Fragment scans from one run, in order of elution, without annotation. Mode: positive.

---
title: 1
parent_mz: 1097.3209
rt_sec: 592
m_z: [59.0681, 59.0801, 923.6980, 1097.3212]
relInt: [43, 13, 39, 999]

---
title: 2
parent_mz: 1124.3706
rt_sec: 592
m_z: [88.1139, 951.7408, 1046.6978, 1059.7694, 1124.3606]
relInt: [303, 22, 11, 19, 999]

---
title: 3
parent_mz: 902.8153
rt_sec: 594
m_z: [74.0989, 100.1135, 102.1289, 184.0723, 575.5103, 577.5137, 601.5159, 602.5320, 603.5331, 605.5334, 605.5613, 787.5982, 815.6315, 815.6942, 867.7641, 885.7069, 885.7778, 902.8087]
relInt: [20, 6, 128, 13, 8, 16, 23, 7, 218, 9, 8, 7, 12, 25, 8, 31, 14, 999]

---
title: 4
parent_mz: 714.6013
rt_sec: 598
m_z: [135.1186, 147.1187, 161.1323, 173.1324, 203.1796, 215.1797, 243.2125, 247.2480, 257.2228, 259.2455, 273.2599, 287.2744, 367.3359, 369.3518, 385.3485, 539.4465, 540.4625, 714.5983]
relInt: [26, 28, 53, 17, 22, 30, 28, 20, 20, 29, 23, 29, 293, 999, 145, 21, 19, 625]

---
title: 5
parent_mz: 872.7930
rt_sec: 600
m_z: [261.2214, 262.2253, 572.4747, 573.4839, 574.4906, 575.4961, 576.5058, 577.5095, 579.5245, 597.4877, 598.4910, 599.4942, 600.5059, 601.5096, 602.5205, 603.5264, 837.7234, 855.7333]
relInt: [69, 62, 118, 337, 682, 953, 808, 866, 42, 171, 590, 812, 211, 272, 46, 64, 149, 999]

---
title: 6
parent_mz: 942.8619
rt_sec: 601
m_z: [88.1137, 89.1164, 102.1300, 116.1441, 603.5346, 604.5341, 605.5607, 625.5272, 630.5514, 631.5435, 631.5693, 640.4937, 645.4384, 669.4521, 855.6997, 883.7638, 925.7687, 925.7908]
relInt: [999, 148, 187, 59, 50, 65, 47, 54, 60, 51, 51, 60, 73, 65, 77, 50, 51, 65]

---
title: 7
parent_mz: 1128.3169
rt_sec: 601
m_z: [207.0318, 221.0837, 267.0005, 281.0511, 295.1010, 341.0198, 355.0702, 369.1250, 415.0348, 429.0890, 503.1043, 577.1295, 651.1417, 1095.2535, 1111.2810, 1128.3119]
relInt: [10, 37, 6, 46, 14, 24, 115, 10, 11, 119, 39, 12, 8, 6, 30, 999]

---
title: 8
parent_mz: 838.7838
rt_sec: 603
m_z: [59.0635, 88.1138, 184.0737, 523.4718, 537.4611, 551.5016, 560.4731, 579.5078, 579.5357, 582.4451, 761.4923, 761.5178, 773.5466, 779.5981, 791.5400, 838.7804]
relInt: [7, 229, 29, 16, 9, 62, 7, 5, 33, 6, 10, 15, 25, 16, 8, 999]

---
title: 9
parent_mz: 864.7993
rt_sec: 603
m_z: [88.1140, 549.4875, 551.5000, 575.5033, 577.5190, 579.5331, 584.4641, 591.4916, 605.5462, 847.7307, 864.7928]
relInt: [337, 15, 74, 7, 162, 8, 7, 8, 29, 21, 999]

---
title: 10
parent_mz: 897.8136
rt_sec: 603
m_z: [261.2214, 339.2888, 550.4898, 574.4904, 575.5027, 576.5063, 597.4869, 598.4902, 599.5025, 600.5050, 601.5184, 602.5208, 604.5367, 623.5017, 624.5052, 626.5199, 862.7341, 880.7448]
relInt: [59, 54, 56, 68, 127, 201, 357, 667, 547, 972, 422, 798, 72, 61, 164, 89, 123, 999]

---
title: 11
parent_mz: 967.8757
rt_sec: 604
m_z: [88.1136, 89.1166, 429.3788, 488.4436, 576.5042, 577.5249, 825.6735, 825.7065, 880.7159, 901.7246, 950.7875]
relInt: [999, 106, 38, 45, 54, 39, 35, 65, 88, 49, 78]

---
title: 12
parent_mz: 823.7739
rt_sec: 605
m_z: [521.4501, 522.4602, 523.4653, 524.4713, 525.4788, 526.4806, 547.4727, 548.4752, 549.4797, 550.4817, 551.4921, 552.4935, 576.5057, 577.5102, 578.5137, 580.5301, 605.5439, 606.5460]
relInt: [107, 278, 568, 834, 877, 698, 112, 521, 999, 960, 287, 235, 359, 496, 791, 109, 148, 154]

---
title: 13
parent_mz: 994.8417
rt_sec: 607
m_z: [88.1138, 89.1151, 116.1445, 427.3521, 429.3724, 430.3831, 445.3704, 506.4517, 517.4846, 533.4817, 576.5087, 603.5217, 851.7107, 877.7375, 907.7010, 994.8544]
relInt: [123, 10, 70, 6, 287, 91, 68, 7, 31, 8, 6, 5, 11, 12, 10, 999]

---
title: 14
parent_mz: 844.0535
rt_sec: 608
m_z: [184.0721, 519.4321, 521.4542, 523.4614, 523.4747, 523.4835, 547.4664, 547.4959, 549.4835, 571.4647, 573.5179, 575.4885, 575.5139, 577.5134, 603.5495, 785.5682]
relInt: [166, 80, 958, 160, 480, 160, 999, 327, 205, 167, 335, 503, 419, 336, 472, 196]

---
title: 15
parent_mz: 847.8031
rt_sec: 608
m_z: [263.2382, 547.4730, 548.4758, 549.4874, 550.4903, 551.5047, 552.5091, 573.4877, 574.4908, 575.5033, 576.5059, 577.5197, 578.5242, 601.5198, 602.5228, 604.5382, 812.7203, 830.7316]
relInt: [53, 402, 670, 707, 999, 95, 161, 589, 941, 485, 810, 47, 100, 328, 719, 55, 82, 377]

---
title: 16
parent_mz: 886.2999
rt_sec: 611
m_z: [264.2686, 563.4982, 564.5027, 565.5121, 580.8262, 581.8334, 586.5911, 587.5117, 589.5099, 600.5009, 612.5067, 613.8905, 626.5239, 867.8336, 868.8359, 869.7410, 877.7277, 886.2942]
relInt: [63, 139, 252, 124, 84, 545, 48, 50, 62, 46, 65, 370, 66, 336, 279, 112, 81, 999]

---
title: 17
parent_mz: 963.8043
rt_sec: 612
m_z: [59.0634, 599.4968, 599.5175, 601.5192, 601.5443, 876.7325, 876.7534, 876.8182, 878.6817, 878.7318, 881.7393, 903.7391, 903.7722, 905.7444, 919.7410, 946.8770, 963.8110]
relInt: [30, 8, 23, 23, 8, 11, 11, 7, 6, 182, 11, 70, 7, 48, 12, 7, 999]

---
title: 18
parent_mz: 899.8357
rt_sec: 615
m_z: [339.2905, 575.5034, 576.5067, 577.5199, 578.5217, 597.4875, 598.4909, 599.5026, 600.5054, 601.5178, 602.5201, 603.5346, 604.5367, 625.5182, 626.5218, 628.5369, 864.7490, 882.7603]
relInt: [68, 164, 276, 84, 182, 95, 189, 585, 907, 613, 960, 331, 605, 155, 373, 64, 150, 999]

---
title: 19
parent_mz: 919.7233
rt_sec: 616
m_z: [88.1141, 89.1169, 550.4944, 575.5042, 576.5137, 578.5159, 603.5303, 604.5358, 832.7159, 902.7726, 916.8917]
relInt: [999, 92, 49, 46, 31, 52, 43, 164, 40, 48, 31]

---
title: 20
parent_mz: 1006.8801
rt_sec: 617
m_z: [88.1108, 100.1133, 102.1292, 175.1432, 176.1420, 549.4948, 550.4879, 575.5027, 695.6216, 824.7805, 831.7407, 848.7533, 848.7882, 905.6779, 971.8622, 1006.8722]
relInt: [16, 52, 47, 14, 7, 45, 8, 40, 19, 10, 5, 75, 82, 11, 28, 999]

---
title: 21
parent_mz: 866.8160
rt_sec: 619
m_z: [62.0640, 74.0980, 88.1142, 184.0763, 523.4702, 549.4868, 550.5033, 551.5004, 565.4811, 575.5153, 577.5130, 578.5259, 579.5239, 607.5641, 806.7281, 849.8409, 864.0414, 866.8077]
relInt: [7, 16, 291, 33, 21, 88, 7, 88, 36, 58, 14, 87, 109, 7, 9, 35, 35, 999]

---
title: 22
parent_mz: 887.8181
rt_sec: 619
m_z: [564.5023, 574.4891, 587.5018, 588.5053, 589.5190, 590.5220, 591.5341, 592.5358, 599.5020, 600.5065, 601.5209, 602.5223, 604.5416, 614.5185, 628.5366, 852.7493, 869.8506, 870.7629]
relInt: [59, 51, 308, 475, 521, 999, 116, 232, 324, 624, 149, 376, 58, 127, 51, 98, 191, 579]

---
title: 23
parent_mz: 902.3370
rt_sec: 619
m_z: [340.2974, 578.5250, 579.5205, 580.5319, 581.5354, 597.8622, 601.5164, 602.5220, 603.5280, 604.5370, 605.5390, 626.5266, 627.5185, 628.5223, 629.5377, 884.7762, 885.7855, 902.3364]
relInt: [31, 67, 112, 100, 38, 37, 417, 999, 694, 485, 223, 27, 37, 46, 24, 97, 149, 49]

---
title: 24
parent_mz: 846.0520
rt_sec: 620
m_z: [184.0722, 546.5677, 547.4639, 548.4799, 548.5807, 549.5051, 551.5002, 575.4913, 575.5116, 603.5436, 758.5717, 759.5744, 828.8234]
relInt: [104, 103, 77, 51, 155, 103, 301, 211, 79, 54, 999, 61, 63]

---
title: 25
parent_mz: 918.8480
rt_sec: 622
m_z: [88.1137, 612.8864, 613.8911, 614.8956, 615.8970, 918.8461]
relInt: [43, 79, 999, 571, 39, 181]

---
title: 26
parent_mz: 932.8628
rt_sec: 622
m_z: [74.0984, 75.1011, 88.1141, 102.1284, 613.8970, 614.8926, 650.5037, 650.6326, 914.8708, 929.8537, 932.8580]
relInt: [43, 10, 21, 162, 7, 9, 6, 6, 12, 6, 999]

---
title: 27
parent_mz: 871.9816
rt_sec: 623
m_z: [184.0736, 571.4732, 572.5859, 574.4894, 574.5105, 574.5612, 588.6015, 783.5582, 784.5688, 784.6077, 854.7183, 854.7657, 855.7316]
relInt: [564, 95, 900, 461, 95, 760, 96, 333, 444, 999, 116, 232, 232]

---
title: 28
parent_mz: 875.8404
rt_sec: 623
m_z: [263.2373, 264.2411, 265.2531, 313.2745, 339.2898, 573.4877, 574.4920, 575.5021, 576.5052, 577.5170, 578.5203, 601.5172, 602.5210, 603.5367, 604.5359, 840.7515, 858.7621, 872.9854]
relInt: [68, 31, 36, 39, 32, 28, 57, 668, 869, 640, 873, 679, 999, 85, 201, 68, 417, 36]

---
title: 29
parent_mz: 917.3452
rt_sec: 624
m_z: [611.8801, 612.8843, 613.8915, 614.8954, 917.3433]
relInt: [127, 951, 666, 77, 999]

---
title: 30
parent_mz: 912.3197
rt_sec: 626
m_z: [565.5092, 591.5324, 607.8536, 608.8573, 609.8690, 610.8713, 611.8762, 612.8798, 613.5194, 613.8840, 614.6171, 625.5079, 627.5315, 894.8632, 895.7465, 895.7812, 905.7586, 912.3098]
relInt: [30, 311, 162, 233, 230, 149, 124, 43, 52, 33, 61, 51, 31, 232, 32, 80, 79, 999]

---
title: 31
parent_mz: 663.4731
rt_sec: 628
m_z: [88.1184, 102.1257, 327.0839, 369.3503, 439.1995, 495.2316, 495.2670, 551.3358, 556.2786, 576.4278, 586.3138, 607.3909]
relInt: [31, 22, 20, 783, 254, 98, 445, 685, 104, 106, 53, 999]

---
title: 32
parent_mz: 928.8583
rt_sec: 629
m_z: [577.5190, 578.5223, 579.5259, 599.5031, 603.5327, 604.5366, 605.5407, 626.5209, 627.5292, 628.5383, 629.5410, 630.5518, 631.5592, 653.5501, 654.5540, 655.5579, 893.7883, 911.7962]
relInt: [187, 516, 439, 84, 135, 300, 328, 103, 273, 507, 652, 117, 229, 89, 379, 503, 88, 999]

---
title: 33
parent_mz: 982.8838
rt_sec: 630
m_z: [74.0975, 88.1129, 100.1135, 301.2157, 551.5076, 578.5225, 601.5221, 603.5491, 604.5532, 613.4639, 614.4877, 639.4894, 640.5009, 684.5547, 881.7529, 965.6943, 965.7404, 965.7921]
relInt: [108, 44, 52, 49, 82, 53, 40, 31, 84, 35, 114, 103, 184, 41, 999, 29, 114, 66]

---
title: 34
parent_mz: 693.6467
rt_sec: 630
m_z: [135.1167, 147.1165, 148.1205, 149.1306, 161.1318, 162.1364, 175.1447, 176.1518, 204.1809, 233.2252, 243.2082, 244.2127, 260.2426, 369.3503, 370.3555, 371.3583, 372.3617, 676.6001]
relInt: [17, 28, 21, 22, 27, 26, 15, 19, 16, 14, 16, 22, 14, 277, 747, 999, 434, 37]

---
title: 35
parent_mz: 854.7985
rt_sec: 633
m_z: [184.0712, 240.2462, 524.4750, 551.5016, 552.5032, 553.5099, 554.5123, 555.5106, 577.5164, 578.5186, 579.5260, 580.5284, 581.5350, 582.5506, 583.5404, 608.5831, 609.5723, 854.7966]
relInt: [14, 10, 22, 56, 71, 164, 161, 80, 93, 96, 206, 303, 224, 12, 17, 11, 14, 999]

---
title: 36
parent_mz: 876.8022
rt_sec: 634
m_z: [239.2369, 247.2420, 263.2363, 265.2522, 313.2742, 339.2894, 575.5007, 577.5156, 578.5234, 578.9045, 579.0935, 579.5291, 603.5306, 605.5425, 841.7626, 859.7728, 873.9930, 876.7966]
relInt: [27, 18, 14, 68, 26, 32, 368, 999, 20, 14, 39, 328, 899, 98, 13, 146, 30, 652]

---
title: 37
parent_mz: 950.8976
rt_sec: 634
m_z: [88.1130, 89.1168, 267.2695, 339.2868, 577.5168, 603.5317, 605.5490, 613.8911, 614.8922, 629.5483, 645.9465, 646.9366, 646.9570, 649.5333, 651.5544, 677.5663, 933.8113]
relInt: [58, 27, 96, 23, 719, 55, 119, 52, 22, 19, 122, 27, 40, 68, 726, 999, 26]

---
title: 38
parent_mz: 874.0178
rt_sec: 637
m_z: [184.0720, 369.3485, 574.4854, 574.5090, 574.5833, 575.4971, 576.5059, 591.5298, 599.5103, 600.5049, 601.5184, 602.5211, 603.5350, 758.5624, 786.5868, 856.7482, 856.7735, 856.8362]
relInt: [185, 238, 142, 159, 580, 521, 999, 249, 167, 624, 141, 211, 132, 212, 508, 441, 136, 205]

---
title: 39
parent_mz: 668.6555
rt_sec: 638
m_z: [135.1172, 147.1173, 148.1210, 149.1319, 161.1328, 162.1362, 175.1490, 176.1520, 234.2305, 243.2115, 244.2144, 259.2401, 260.2460, 288.2786, 369.3531, 370.3562, 371.3599, 651.5998]
relInt: [18, 25, 14, 12, 27, 20, 14, 12, 11, 15, 22, 12, 12, 14, 431, 999, 735, 11]

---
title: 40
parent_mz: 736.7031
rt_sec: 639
m_z: [70.0683, 74.1008, 88.0781, 88.1133, 116.1466, 179.0040, 184.0801, 185.0722, 369.3572, 431.2846, 611.2448, 701.5804, 701.7532, 719.5934, 736.6936]
relInt: [10, 11, 59, 949, 29, 31, 22, 10, 12, 29, 15, 105, 54, 16, 999]

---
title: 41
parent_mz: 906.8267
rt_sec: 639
m_z: [184.0753, 576.5109, 577.5109, 602.5172, 603.5242, 604.5241, 604.5476, 605.5380, 606.5450, 607.5500, 608.5598, 609.5659, 632.5632, 633.5480, 633.5782, 635.6044, 889.7845, 906.8324]
relInt: [11, 8, 36, 16, 27, 48, 24, 124, 125, 116, 59, 29, 25, 9, 24, 8, 18, 999]

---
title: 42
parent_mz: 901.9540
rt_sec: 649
m_z: [184.0769, 252.2671, 577.5219, 578.5223, 579.5346, 600.5147, 601.5171, 602.5175, 602.6265, 603.5351, 604.5340, 605.5460, 628.5384, 786.5630, 786.5967, 814.6193, 884.7479, 884.7778]
relInt: [45, 61, 179, 42, 102, 65, 466, 999, 252, 228, 520, 129, 83, 38, 135, 70, 49, 123]

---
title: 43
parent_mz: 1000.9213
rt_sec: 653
m_z: [88.1135, 102.1316, 116.1422, 369.3528, 689.6507, 689.6688, 800.7782, 896.8785, 899.7612, 935.7855, 983.7731, 983.8538, 1000.9199]
relInt: [127, 9, 8, 16, 34, 5, 5, 10, 12, 24, 27, 9, 999]

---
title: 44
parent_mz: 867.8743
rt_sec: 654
m_z: [579.5333, 580.5372]
relInt: [526, 999]

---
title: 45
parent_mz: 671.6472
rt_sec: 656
m_z: [135.1167, 147.1185, 148.1198, 161.1331, 162.1356, 175.1468, 243.2072, 244.2145, 245.2170, 259.2391, 261.2484, 289.2819, 303.2284, 369.3528, 370.3553, 371.3584, 372.3606, 671.6414]
relInt: [22, 27, 20, 20, 21, 17, 15, 24, 16, 16, 19, 15, 25, 215, 752, 999, 424, 517]

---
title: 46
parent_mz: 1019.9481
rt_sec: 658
m_z: [102.1276, 130.1578, 147.1162, 161.1334, 219.2066, 243.2104, 259.2389, 287.2737, 369.3513, 649.5922, 651.6108, 698.6079, 731.6660, 737.6924, 912.8011, 937.8163, 1002.8435, 1019.9447]
relInt: [6, 5, 9, 13, 6, 11, 7, 7, 430, 10, 16, 6, 17, 37, 8, 104, 9, 999]

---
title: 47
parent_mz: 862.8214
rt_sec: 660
m_z: [184.0714, 561.5054, 561.5298, 563.5361, 565.5560, 575.4994, 577.5180, 589.5545, 591.5690, 603.5341, 605.5447, 645.6174, 760.5768, 761.5717, 761.5956, 845.7485, 845.7982, 862.8116]
relInt: [19, 17, 45, 546, 335, 96, 270, 641, 80, 73, 73, 20, 17, 19, 44, 25, 112, 999]

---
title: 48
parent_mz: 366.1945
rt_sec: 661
m_z: [88.1149, 201.0477, 223.1039, 279.0933, 279.1138, 366.1950]
relInt: [325, 117, 41, 999, 23, 34]

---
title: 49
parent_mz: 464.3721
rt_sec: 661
m_z: [73.0445, 74.0982, 88.1150, 464.3705]
relInt: [24, 895, 220, 999]

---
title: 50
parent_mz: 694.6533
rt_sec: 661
m_z: [369.3491, 370.3565, 397.3822, 579.5338]
relInt: [201, 13, 60, 999]

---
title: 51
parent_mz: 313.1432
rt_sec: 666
m_z: [65.0392, 91.0576, 105.0328, 149.0235, 205.0873, 221.1204, 226.9850, 239.0710, 269.0370, 296.2543, 313.1409]
relInt: [66, 747, 70, 999, 297, 61, 21, 21, 112, 94, 436]

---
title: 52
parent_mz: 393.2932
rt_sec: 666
m_z: [57.0701, 71.0818, 88.1138, 113.1317, 149.0231, 150.0271, 151.0298, 167.0271, 168.0397, 169.0379, 245.8852, 263.1500, 280.1664, 281.1578, 297.9188, 333.0265, 351.2100, 393.2938]
relInt: [58, 43, 54, 55, 999, 727, 600, 189, 242, 168, 81, 63, 86, 65, 67, 212, 97, 895]

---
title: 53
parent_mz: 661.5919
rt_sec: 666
m_z: [293.2408, 293.2544, 661.5958]
relInt: [20, 8, 999]

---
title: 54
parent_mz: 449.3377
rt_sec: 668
m_z: [59.0633, 84.0776, 88.1119, 116.1465, 345.0665, 449.3441]
relInt: [809, 27, 23, 63, 109, 999]

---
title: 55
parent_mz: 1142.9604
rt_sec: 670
m_z: [307.2984, 369.3508, 403.3597, 417.3747, 427.3567, 429.3725, 430.3715, 445.3668, 462.3956, 721.5751, 739.5861, 757.5946, 843.7346, 1089.9270, 1107.9371, 1124.9565, 1125.9418, 1142.9684]
relInt: [22, 97, 22, 18, 55, 777, 34, 999, 67, 43, 83, 26, 39, 55, 220, 69, 566, 619]

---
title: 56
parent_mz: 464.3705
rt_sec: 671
m_z: [74.0981, 88.1135, 102.1303, 171.1339, 223.0609, 327.0391, 343.0242, 429.0826, 429.0961, 431.0902, 447.1293, 464.3714]
relInt: [854, 83, 53, 81, 16, 19, 20, 55, 33, 51, 101, 999]

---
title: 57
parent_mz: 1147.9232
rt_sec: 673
m_z: [425.3401, 453.3318, 468.3558, 485.3551, 563.4453, 615.4720, 631.4653, 685.5521, 701.5428, 703.5621, 963.8203, 964.7770, 979.8058, 1061.8114, 1076.8312, 1115.9265, 1147.9200]
relInt: [5, 9, 66, 5, 5, 11, 84, 24, 87, 104, 5, 6, 214, 6, 17, 8, 999]

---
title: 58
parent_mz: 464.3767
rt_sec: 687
m_z: [74.0989, 88.1137, 102.1287, 165.0353, 171.1373, 207.0309, 223.0647, 341.0157, 342.0289, 343.0125, 404.1665, 429.0695, 429.0940, 429.3187, 429.3465, 431.0722, 447.1149, 464.3716]
relInt: [893, 88, 23, 29, 30, 21, 34, 39, 27, 75, 37, 38, 38, 30, 23, 59, 101, 999]

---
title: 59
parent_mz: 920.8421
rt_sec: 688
m_z: [367.3363, 369.3510, 473.4357, 535.4681, 541.4963, 621.5584, 623.5748, 646.6119, 647.5765, 649.5847, 835.6707, 903.8158, 920.8369]
relInt: [32, 108, 18, 15, 15, 32, 999, 13, 92, 23, 17, 10, 884]

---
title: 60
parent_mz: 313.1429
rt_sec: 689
m_z: [62.9879, 65.0405, 88.1138, 91.0553, 105.0286, 121.0294, 132.8892, 149.0229, 180.1097, 187.0278, 193.0007, 205.0847, 226.9935, 235.9313, 253.0072, 269.0334, 271.1582, 313.1426]
relInt: [28, 46, 45, 777, 89, 29, 26, 999, 23, 88, 54, 252, 105, 33, 95, 283, 29, 467]

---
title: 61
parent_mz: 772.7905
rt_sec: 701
m_z: [97.1025, 111.1178, 125.1330, 139.1476, 184.0736, 279.2328, 298.2752, 475.5231, 489.4674, 492.5499, 517.4922, 531.5090, 571.6171, 585.6313, 643.6340, 657.6553, 755.7631, 772.7905]
relInt: [25, 15, 19, 14, 127, 39, 32, 358, 12, 62, 26, 14, 42, 14, 36, 16, 753, 999]

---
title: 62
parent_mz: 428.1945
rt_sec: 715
m_z: [60.0856, 88.1139, 100.1170, 102.1290, 116.1441, 128.9553, 155.9628, 247.8990, 323.9529, 327.0111, 338.8581, 345.9872, 356.8681, 367.8782, 367.9811, 368.0961, 428.1984]
relInt: [17, 765, 22, 999, 57, 32, 21, 18, 20, 41, 93, 52, 32, 11, 107, 21, 690]

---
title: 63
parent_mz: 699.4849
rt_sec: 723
m_z: [120.9663, 253.2524, 281.0477, 370.3522, 429.2522, 522.1358, 579.5351, 592.3710, 595.1614, 595.1942, 595.2498, 601.5131, 639.1586, 639.2736, 639.3122, 699.4926]
relInt: [11, 7, 6, 6, 9, 15, 214, 6, 13, 6, 7, 278, 77, 6, 13, 999]

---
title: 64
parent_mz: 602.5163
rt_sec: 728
m_z: [88.0741, 88.1135, 89.0604, 133.0863, 134.0887, 177.1106, 179.1167, 373.2386, 415.2477, 416.2584, 417.2608, 525.2035, 525.2181, 537.2340, 537.2580, 555.2657, 585.4595, 602.5154]
relInt: [7, 564, 15, 29, 10, 16, 8, 16, 14, 78, 98, 24, 75, 13, 23, 40, 24, 999]

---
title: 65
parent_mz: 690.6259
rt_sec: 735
m_z: [147.1170, 161.1325, 175.1470, 215.1789, 233.2272, 243.2121, 273.2551, 369.3514, 504.3138, 505.3148, 575.4961, 673.4981, 673.5925, 690.6166]
relInt: [18, 22, 13, 15, 12, 19, 11, 999, 10, 20, 26, 14, 12, 320]

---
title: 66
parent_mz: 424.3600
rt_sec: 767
m_z: [88.1126, 89.0615, 133.0858, 151.0975, 177.1107, 195.1201, 239.1493, 329.0414, 337.2012, 337.2298, 339.1555, 364.0751, 365.1793, 383.1735, 407.2417, 407.2910, 407.3378, 424.3636]
relInt: [49, 115, 197, 32, 71, 51, 999, 23, 46, 30, 44, 45, 33, 27, 28, 31, 382, 957]

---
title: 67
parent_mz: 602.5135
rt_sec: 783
m_z: [88.1140, 89.0607, 133.0880, 415.2470, 416.2552, 417.2646, 525.2095, 537.2307, 537.2558, 555.2564, 585.4432]
relInt: [999, 26, 46, 40, 76, 149, 68, 17, 49, 35, 66]

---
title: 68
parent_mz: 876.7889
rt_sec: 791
m_z: [265.2533, 575.5048, 576.5080, 577.5182, 578.5260, 579.5289, 602.5194, 603.5335, 605.5460, 859.7729, 876.7997]
relInt: [10, 21, 23, 611, 12, 23, 17, 375, 10, 20, 999]

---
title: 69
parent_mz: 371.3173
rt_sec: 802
m_z: [59.0633, 88.1140, 89.1159, 101.0579, 102.1296, 111.0433, 116.1404, 129.0548, 233.0626, 241.1793, 248.9804, 259.1885, 266.9936, 268.2635, 311.0510, 353.2250, 353.2767, 354.2018]
relInt: [999, 734, 95, 57, 166, 146, 88, 373, 183, 78, 80, 122, 206, 83, 134, 71, 95, 71]

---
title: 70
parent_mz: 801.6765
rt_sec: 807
m_z: [184.0730, 185.0806, 219.1755, 699.5024, 741.5053, 783.6793, 784.5192, 784.5706, 801.6823]
relInt: [233, 6, 81, 5, 5, 8, 25, 10, 999]

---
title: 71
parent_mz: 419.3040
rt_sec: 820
m_z: [59.0658, 71.0884, 85.1019, 88.1153, 89.1151, 127.1474, 149.0226, 239.1337, 256.9625, 275.1646, 293.1744, 299.1734, 314.9492, 315.1891, 340.9471, 358.9521, 359.1003, 375.0056]
relInt: [63, 203, 152, 261, 88, 178, 999, 64, 88, 297, 141, 71, 183, 116, 89, 169, 104, 120]

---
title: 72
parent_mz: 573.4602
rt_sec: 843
m_z: [59.0635, 88.1139, 133.0855, 183.1715, 252.9829, 261.1132, 335.1274, 413.2612, 455.2394, 511.7355, 513.1845, 522.3090, 538.3515, 555.3472, 556.3431, 573.4644]
relInt: [195, 15, 5, 17, 7, 7, 18, 43, 24, 10, 35, 20, 5, 11, 21, 999]

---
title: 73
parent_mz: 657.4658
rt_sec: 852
m_z: [224.9545, 281.0106, 282.0169, 309.0472, 310.0483, 326.0414, 338.0839, 550.2917, 562.3397, 580.3475, 580.3648, 592.3746, 622.4233, 640.4263, 657.4612]
relInt: [45, 118, 114, 399, 430, 59, 102, 242, 48, 164, 49, 999, 371, 242, 910]

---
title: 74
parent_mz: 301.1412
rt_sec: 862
m_z: [88.1139, 127.0864, 132.9335, 180.9783, 183.0099, 188.9942, 214.1549, 222.9082, 240.9180, 240.9988, 241.0365, 283.1656, 284.1109, 284.1756, 284.1906, 301.1406]
relInt: [42, 13, 25, 999, 12, 46, 62, 69, 69, 34, 179, 12, 15, 16, 13, 514]

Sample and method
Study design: Mice fed a 5% ethanol diet for 10 days were injected with adenovirus expressing shRNA against Bmal1 or a control shRNA (Lacz) to test how Bmal1 knockdown affects liver metabolism. Liver tissue from each group was pooled. Pooled plasma, lipid standards and pooled experiment samples served as QC and standards.
Method: positive mode
Run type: pooled QC
Title: Metabolomics Workbench ST000674 - GNPS - Bmal1-ethanol based diet and liver injury
Keywords: Metabolomics Workbench, ST000674, MS analysis
Accession: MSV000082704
